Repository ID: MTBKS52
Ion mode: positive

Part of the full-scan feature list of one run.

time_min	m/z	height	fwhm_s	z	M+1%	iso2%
0.06	201.015	9.1e0	5	-	-	-
0.11	135.948	9.1e0	3	-	-	-
0.12	117.938	1.1e1	11	-	-	-
0.15	114.974	1.5e1	3	-	-	-
0.17	186.963	2.0e1	6	-	-	-
0.18	142.966	1.7e1	3	-	-	-
0.18	139.972	1.4e1	4	-	-	-
0.19	143.967	2.5e1	6	-	-	-
0.19	135.952	9.1e0	7	-	-	-
0.20	102.096	1.7e1	11	-	-	-
0.24	155.008	3.0e1	8	-	-	-
0.27	113.970	4.5e1	6	-	-	-
0.29	117.935	1.3e1	7	-	-	-
0.30	113.966	4.7e1	6	-	-	-
0.31	186.959	1.9e1	9	-	-	-
0.31	139.969	1.4e1	5	-	-	-
0.33	135.951	1.3e1	3	-	-	-
0.37	143.966	1.9e1	6	-	-	-
0.39	155.009	2.4e1	6	-	-	-
0.40	113.968	4.8e1	9	-	-	-
0.41	163.101	1.1e1	6	-	-	-
0.45	143.963	1.8e1	4	-	-	-
0.45	117.936	1.3e1	5	-	-	-
0.46	155.004	2.8e1	6	-	-	-
0.52	185.990	1.5e1	9	-	-	-
0.53	145.931	1.7e1	8	-	-	-
0.54	113.965	5.0e1	7	-	-	-
0.54	186.963	2.1e1	7	-	-	-
0.54	139.969	1.7e1	6	-	-	-
0.55	135.952	1.0e1	4	-	-	-
0.56	158.965	4.0e1	12	-	-	-
0.59	102.095	1.9e1	22	-	-	-
0.62	130.973	2.5e1	4	-	-	-
0.63	117.940	1.3e1	9	-	-	-
0.66	112.112	1.2e1	3	-	-	-
0.68	129.144	1.8e1	4	-	-	-
0.70	100.027	5.5e1	5	-	-	-
0.70	784.832	2.9e1	3	-	-	-
0.70	152.038	2.7e1	3	-	-	-
0.70	149.956	2.6e1	5	-	-	-
0.70	115.992	2.1e1	4	-	-	-
0.70	103.560	1.4e1	4	-	-	-
0.71	556.865	5.7e1	3	-	-	-
0.71	498.915	5.3e1	4	-	-	-
0.71	611.902	4.7e1	3	-	-	-
0.71	443.878	4.2e1	3	-	-	-
0.71	445.835	4.1e1	3	-	-	-
0.71	584.891	3.6e1	4	-	-	-
0.71	241.011	3.0e1	3	-	-	-
0.71	153.035	2.9e1	3	-	-	-
0.71	783.825	2.4e1	3	-	-	-
0.71	149.049	1.5e1	3	-	-	-
0.71	1015.754	1.0e1	3	-	-	-
0.72	702.802	6.2e1	4	1	57	-
0.72	386.917	6.2e1	4	-	-	-
0.72	613.881	6.0e1	4	-	-	-
0.72	296.948	5.8e1	3	-	-	-
0.72	300.907	5.3e1	4	-	-	-
0.72	131.040	5.3e1	4	-	-	-
0.72	263.939	5.0e1	4	-	-	-
0.72	123.044	4.7e1	5	-	-	-
0.72	271.955	4.2e1	4	-	-	-
0.72	327.899	3.3e1	4	-	-	-
0.72	110.264	2.6e1	3	-	-	-
0.72	900.783	2.5e1	4	-	-	-
0.72	133.002	2.5e1	5	-	-	-
0.72	468.924	2.3e1	3	-	-	-
0.72	724.869	1.9e1	4	-	-	-
0.72	800.822	1.2e1	3	-	-	-
0.73	452.900	5.4e1	3	-	-	-
0.73	450.910	4.4e1	4	-	-	-
0.73	189.102	4.0e1	3	-	-	-
0.73	301.906	3.7e1	4	-	-	-
0.73	171.071	3.5e1	4	-	-	-
0.73	272.951	3.0e1	3	-	-	-
0.73	105.008	2.9e1	4	-	-	-
0.73	130.019	2.9e1	4	-	-	-
0.73	475.793	2.2e1	3	-	-	-
0.73	153.953	1.9e1	3	-	-	-
0.73	151.954	1.7e1	3	-	-	-
0.73	105.968	1.6e1	4	-	-	-
0.74	113.969	2.8e1	4	-	-	-
0.74	186.961	1.6e1	5	-	-	-
0.84	448.760	5.2e1	3	-	-	-
0.84	304.158	4.7e1	4	-	-	-
0.84	608.805	4.7e1	3	-	-	-
0.85	133.064	5.1e1	4	-	-	-
0.85	176.897	4.1e1	4	-	-	-
0.86	177.070	3.5e1	4	-	-	-
0.86	214.067	3.3e1	3	-	-	-
0.86	320.971	3.0e1	3	-	-	-
0.87	298.999	3.8e1	3	-	-	-
0.89	249.042	5.6e1	3	-	-	-
0.92	306.136	5.1e1	3	-	-	-
0.92	109.031	4.4e1	3	-	-	-
0.92	1027.364	4.1e1	2	-	-	-
0.92	115.044	3.6e1	4	-	-	-
0.92	143.038	1.9e1	6	-	-	-
0.93	868.259	6.2e1	3	-	-	-
0.93	136.063	5.1e1	2	-	-	-
0.93	187.109	3.5e1	3	-	-	-
0.93	112.052	3.5e1	2	-	-	-
0.93	477.180	3.3e1	4	-	-	-
0.93	253.074	3.0e1	2	-	-	-
0.94	265.020	6.2e1	6	-	-	-
0.94	1579.000	5.7e1	2	-	-	-
0.94	1751.087	4.8e1	3	-	-	-
0.94	576.101	4.2e1	5	-	-	-
0.94	712.195	4.1e1	4	-	-	-
0.94	1125.345	3.3e1	4	-	-	-
0.94	673.170	2.8e1	4	-	-	-
0.94	726.233	2.1e1	6	-	-	-
0.95	708.226	3.1e1	5	-	-	-
0.96	264.028	5.2e1	10	-	-	-
0.96	1139.261	4.3e1	6	-	-	-
0.96	102.058	2.9e1	10	-	-	-
0.96	455.114	5.0e1	3	-	-	-
0.96	799.131	3.2e1	5	-	-	-
0.96	304.153	2.4e1	3	-	-	-
0.97	586.109	2.1e1	3	-	-	-
0.97	1373.275	1.8e1	3	-	-	-
0.98	1141.247	3.0e1	4	-	-	-
0.98	553.053	2.2e1	2	-	-	-
0.98	354.106	1.9e1	5	-	-	-
1.00	1656.333	1.1e1	4	-	-	-
1.01	448.172	3.6e1	6	-	-	-
1.01	463.071	2.3e1	10	-	-	-
1.01	781.139	1.4e1	4	-	-	-
1.01	805.191	4.3e1	6	-	-	-
1.01	509.029	2.9e1	3	-	-	-
1.01	518.006	2.7e1	5	-	-	-
1.01	219.029	2.5e1	7	-	-	-
1.01	165.058	2.4e1	7	-	-	-
1.01	105.115	1.1e1	3	-	-	-
1.02	134.051	3.9e1	6	-	-	-
1.02	432.181	2.1e1	6	-	-	-
1.02	106.053	2.1e1	7	-	-	-
1.03	1065.307	4.5e1	5	-	-	-
1.03	494.018	2.1e1	5	-	-	-
1.03	382.587	2.0e1	4	-	-	-
1.03	838.157	2.0e1	7	-	-	-
1.03	708.237	1.7e1	5	-	-	-
1.03	477.176	1.5e1	4	-	-	-
1.03	1223.235	1.2e1	3	-	-	-
1.04	558.085	2.7e1	7	-	-	-
1.04	525.175	2.5e1	4	-	-	-
1.04	775.146	2.3e1	9	-	-	-
1.05	147.080	5.9e1	8	-	-	-
1.05	739.163	5.2e1	6	1	34	-
1.05	839.141	2.3e1	5	-	-	-
1.05	163.066	2.2e1	6	-	-	-
1.05	838.127	2.1e1	5	-	-	-
1.05	525.664	1.3e1	6	-	-	-
1.05	889.051	1.1e1	2	-	-	-
1.06	127.042	5.8e1	11	-	-	-
1.06	325.120	5.5e1	5	-	-	-
1.06	491.186	2.2e1	6	-	-	-
1.07	396.046	5.9e1	9	1	42	-
1.07	836.144	5.1e1	5	-	-	-
1.07	576.110	5.0e1	6	1	30	-
1.07	335.066	2.7e1	3	-	-	-
1.07	541.136	2.4e1	5	-	-	-
1.07	806.179	1.5e1	2	-	-	-
1.07	354.111	1.5e1	3	-	-	-
1.07	486.035	1.5e1	3	-	-	-
1.07	109.031	1.0e1	5	-	-	-
1.07	306.133	1.0e1	3	-	-	-
1.08	495.019	4.9e1	11	-	-	-
1.09	261.048	5.6e1	4	-	-	-
1.09	414.062	1.8e1	3	-	-	-
1.09	120.069	1.6e1	8	-	-	-
1.10	276.000	5.0e1	4	-	-	-
1.10	497.016	1.7e1	8	-	-	-
1.10	593.005	1.4e1	3	-	-	-
1.11	134.047	3.2e1	3	-	-	-
1.11	264.025	2.9e1	4	-	-	-
1.11	531.075	2.1e1	7	-	-	-
1.11	324.022	1.7e1	4	-	-	-
1.12	490.177	2.5e1	5	-	-	-
1.13	517.010	4.4e1	4	-	-	-
1.13	247.048	3.7e1	8	-	-	-
1.13	138.058	1.8e1	8	-	-	-
1.13	591.982	1.3e1	9	-	-	-
1.13	281.058	1.0e1	7	-	-	-
1.14	210.944	1.2e1	6	-	-	-
1.15	277.974	3.2e1	5	-	-	-
1.15	242.996	2.2e1	8	-	-	-
1.15	494.021	1.7e1	5	-	-	-
1.16	277.034	5.1e1	4	-	-	-
1.16	533.080	9.1e0	4	-	-	-
1.18	589.069	1.6e1	3	-	-	-
1.18	426.022	1.0e1	3	-	-	-
1.18	558.095	1.0e1	4	-	-	-
1.18	396.040	4.8e1	7	-	-	-
1.19	544.150	1.1e1	3	-	-	-
1.20	139.042	1.6e1	4	-	-	-
1.20	145.053	1.6e1	4	-	-	-
1.20	163.061	1.0e1	4	-	-	-
1.20	102.096	9.8e0	6	-	-	-
1.21	150.060	2.7e1	5	-	-	-
